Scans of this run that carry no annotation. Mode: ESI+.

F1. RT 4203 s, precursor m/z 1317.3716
(587.614; 50)
(738.024; 38)
(850.943; 49)
(880.848; 72)
(1099.233; 59)
(1182.210; 47)
(1217.373; 38)
(1231.331; 34)
(1254.745; 71)
(1261.414; 37)
(1272.654; 49)
(1299.046; 43)
(1299.892; 73)
(1306.416; 100)

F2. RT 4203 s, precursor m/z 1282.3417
(149.045; 65)
(221.084; 100)
(222.084; 43)
(223.081; 56)
(225.042; 67)
(227.038; 33)
(281.050; 76)
(282.051; 41)
(283.049; 54)
(341.018; 50)
(342.018; 35)
(343.015; 55)
(355.068; 42)
(357.067; 56)

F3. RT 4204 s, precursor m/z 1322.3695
(816.129; 20)
(1040.408; 21)
(1070.110; 19)
(1071.940; 18)
(1075.986; 16)
(1181.068; 18)
(1190.257; 24)
(1240.217; 20)
(1262.478; 26)
(1273.370; 46)
(1277.380; 24)
(1286.438; 28)
(1304.349; 100)
(1305.233; 44)

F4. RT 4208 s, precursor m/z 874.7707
(550.583; 11)
(574.605; 22)
(575.581; 29)
(576.581; 14)
(577.568; 20)
(578.573; 11)
(579.572; 10)
(600.611; 18)
(601.585; 27)
(602.594; 13)
(603.581; 17)
(839.812; 17)
(856.955; 12)
(857.787; 100)

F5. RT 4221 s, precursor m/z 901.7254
(351.266; 17)
(550.602; 9)
(551.595; 16)
(573.587; 54)
(578.620; 10)
(601.606; 12)
(602.616; 10)
(617.539; 12)
(627.601; 13)
(628.676; 10)
(645.587; 100)
(646.580; 13)
(883.820; 43)
(884.865; 69)

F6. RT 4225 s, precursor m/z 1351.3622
(147.065; 39)
(149.044; 54)
(207.032; 41)
(221.084; 100)
(225.042; 52)
(266.998; 35)
(281.050; 88)
(282.051; 21)
(285.008; 22)
(299.060; 49)
(341.016; 64)
(355.069; 60)
(359.026; 25)
(400.984; 27)

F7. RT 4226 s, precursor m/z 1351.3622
(147.065; 36)
(149.044; 68)
(207.032; 33)
(221.084; 100)
(225.042; 59)
(266.998; 39)
(281.050; 91)
(282.051; 27)
(285.009; 31)
(299.061; 42)
(341.017; 77)
(355.068; 59)
(359.028; 36)
(400.984; 23)

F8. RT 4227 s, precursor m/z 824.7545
(523.571; 26)
(524.580; 78)
(525.516; 72)
(549.576; 25)
(550.588; 90)
(551.531; 100)
(552.509; 17)
(553.525; 17)
(577.637; 18)
(578.597; 69)
(579.523; 86)
(807.700; 25)

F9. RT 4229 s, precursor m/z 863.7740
(313.281; 43)
(533.531; 50)
(551.588; 88)
(552.518; 22)
(553.599; 24)
(563.606; 24)
(564.569; 39)
(579.670; 23)
(589.683; 42)
(590.688; 32)
(604.650; 23)
(607.578; 30)
(845.694; 54)
(846.884; 100)

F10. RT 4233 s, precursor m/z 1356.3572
(340.989; 28)
(342.999; 45)
(355.038; 76)
(356.047; 67)
(357.023; 100)
(358.025; 51)
(359.119; 44)
(429.027; 67)
(430.053; 55)
(431.053; 99)
(432.078; 68)
(433.098; 40)
(504.178; 32)
(505.128; 33)

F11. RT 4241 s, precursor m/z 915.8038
(109.101; 83)
(143.985; 37)
(181.071; 38)
(184.073; 40)
(242.285; 37)
(351.231; 61)
(395.804; 36)
(565.515; 100)
(587.501; 61)
(623.499; 52)
(630.370; 39)
(645.481; 78)
(652.067; 36)
(659.490; 71)

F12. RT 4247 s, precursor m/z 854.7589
(509.560; 38)
(510.586; 56)
(571.554; 21)
(572.582; 47)
(573.572; 40)
(574.619; 22)
(597.631; 41)
(598.581; 100)
(599.595; 84)
(600.605; 38)
(601.604; 22)
(796.792; 18)
(837.828; 17)
(838.816; 39)

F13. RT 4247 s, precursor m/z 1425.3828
(147.065; 35)
(149.044; 61)
(207.032; 45)
(221.084; 100)
(225.042; 54)
(266.998; 33)
(281.050; 95)
(282.051; 25)
(285.009; 32)
(299.061; 43)
(341.017; 72)
(355.069; 55)
(359.028; 30)
(400.983; 24)

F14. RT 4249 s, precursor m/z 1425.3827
(147.065; 30)
(149.045; 62)
(207.032; 36)
(221.084; 96)
(225.042; 68)
(266.998; 35)
(281.050; 100)
(282.050; 22)
(285.009; 31)
(299.061; 43)
(341.017; 74)
(355.069; 46)
(359.028; 32)
(400.984; 21)

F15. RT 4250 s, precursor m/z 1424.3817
(324.962; 17)
(327.004; 9)
(340.994; 40)
(355.035; 80)
(358.959; 4)
(369.071; 5)
(415.064; 8)
(429.059; 100)
(503.074; 47)
(577.108; 6)

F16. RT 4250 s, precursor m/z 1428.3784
(147.065; 42)
(149.044; 75)
(207.032; 51)
(221.084; 100)
(225.042; 71)
(266.998; 35)
(281.050; 90)
(282.051; 38)
(283.048; 29)
(299.061; 49)
(341.017; 75)
(342.018; 39)
(343.014; 34)
(355.069; 46)

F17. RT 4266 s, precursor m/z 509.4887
(113.037; 14)
(127.065; 20)
(141.156; 15)
(155.195; 15)
(169.144; 17)
(211.263; 15)
(225.184; 37)
(263.235; 20)
(269.310; 22)
(281.231; 64)
(451.083; 89)
(452.119; 17)
(491.148; 100)
(492.310; 22)

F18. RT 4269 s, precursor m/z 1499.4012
(324.996; 15)
(327.071; 7)
(341.043; 46)
(342.123; 12)
(355.081; 100)
(356.111; 22)
(359.013; 8)
(416.084; 13)
(429.106; 99)
(430.092; 34)
(503.164; 49)
(504.187; 15)
(1465.521; 9)
(1466.381; 9)

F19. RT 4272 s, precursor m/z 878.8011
(577.711; 31)
(578.676; 100)
(579.581; 90)
(603.700; 12)
(604.637; 38)
(605.596; 42)
(860.948; 4)
(861.837; 23)

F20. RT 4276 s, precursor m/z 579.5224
(135.090; 13)
(151.136; 10)
(239.284; 55)
(240.266; 41)
(247.284; 23)
(248.291; 23)
(265.300; 100)
(266.285; 97)
(267.259; 14)
(313.338; 15)
(314.338; 17)
(321.346; 16)
(322.350; 22)
(504.613; 19)

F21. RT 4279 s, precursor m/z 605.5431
(135.064; 10)
(149.062; 8)
(247.232; 22)
(248.217; 17)
(265.244; 100)
(266.223; 72)
(267.217; 16)
(293.252; 7)
(321.285; 22)
(322.293; 21)
(339.320; 12)
(340.315; 16)
(530.588; 23)
(531.559; 9)

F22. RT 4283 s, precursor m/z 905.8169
(577.595; 3)
(578.597; 3)
(603.657; 16)
(604.675; 63)
(605.620; 100)
(606.569; 64)
(631.629; 3)
(632.629; 3)
(887.826; 9)
(888.833; 28)
(905.825; 9)

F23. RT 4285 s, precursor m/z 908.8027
(311.268; 3)
(563.688; 80)
(597.750; 3)
(599.653; 3)
(603.677; 8)
(604.685; 4)
(609.670; 9)
(623.700; 5)
(625.684; 100)
(626.655; 49)
(627.678; 9)
(649.665; 4)
(651.680; 15)
(891.902; 36)

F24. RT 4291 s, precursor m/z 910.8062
(563.625; 33)
(564.630; 100)
(565.622; 83)
(610.698; 15)
(611.636; 13)
(625.618; 17)
(626.612; 35)
(627.611; 32)
(628.663; 13)
(651.669; 9)
(652.648; 20)
(653.624; 30)
(893.033; 14)
(893.890; 82)

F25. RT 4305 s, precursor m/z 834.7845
(184.073; 100)
(185.076; 16)
(186.076; 5)
(335.186; 3)
(403.956; 3)
(642.028; 3)

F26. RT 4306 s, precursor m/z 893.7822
(313.291; 16)
(563.648; 100)
(579.740; 6)
(591.655; 8)
(592.677; 14)
(593.649; 16)
(594.665; 12)
(606.656; 6)
(611.666; 46)
(637.682; 8)
(651.654; 25)
(653.664; 15)
(875.920; 9)
(876.897; 6)

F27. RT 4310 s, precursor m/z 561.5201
(120.961; 13)
(123.022; 12)
(134.992; 22)
(137.005; 14)
(149.047; 16)
(163.039; 16)
(177.067; 12)
(191.127; 12)
(205.108; 12)
(237.165; 13)
(289.257; 57)
(295.231; 13)
(307.244; 100)
(543.461; 20)

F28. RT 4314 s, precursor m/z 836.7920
(535.569; 12)
(536.602; 12)
(537.562; 41)
(539.725; 14)
(549.566; 14)
(551.569; 32)
(562.628; 20)
(563.573; 100)
(564.621; 16)
(565.594; 37)
(577.604; 26)
(591.746; 14)
(818.856; 13)
(819.861; 33)

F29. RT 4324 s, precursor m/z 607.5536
(247.254; 25)
(248.282; 23)
(265.297; 100)
(266.282; 92)
(267.281; 51)
(268.280; 33)
(293.320; 16)
(294.329; 20)
(321.330; 18)
(322.365; 22)
(341.372; 14)
(342.390; 18)
(532.645; 25)
(590.796; 19)

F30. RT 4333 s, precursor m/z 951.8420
(603.677; 12)
(604.697; 25)
(605.653; 27)
(606.648; 34)
(639.646; 8)
(640.620; 8)
(651.672; 11)
(652.612; 19)
(653.675; 9)
(667.696; 13)
(668.679; 15)
(669.730; 8)
(934.051; 41)
(934.939; 100)

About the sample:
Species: Homo sapiens
Acquired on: LTQ Orbitrap Velos
Study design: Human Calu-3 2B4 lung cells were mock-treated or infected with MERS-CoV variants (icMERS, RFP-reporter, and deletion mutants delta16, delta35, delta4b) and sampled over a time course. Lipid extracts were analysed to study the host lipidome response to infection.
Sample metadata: material: Calu-3 2B4 cells; treatment: MERS-CoV delta16 mutant infection; method: lipidomics, positive mode; time: 3 hours
Project: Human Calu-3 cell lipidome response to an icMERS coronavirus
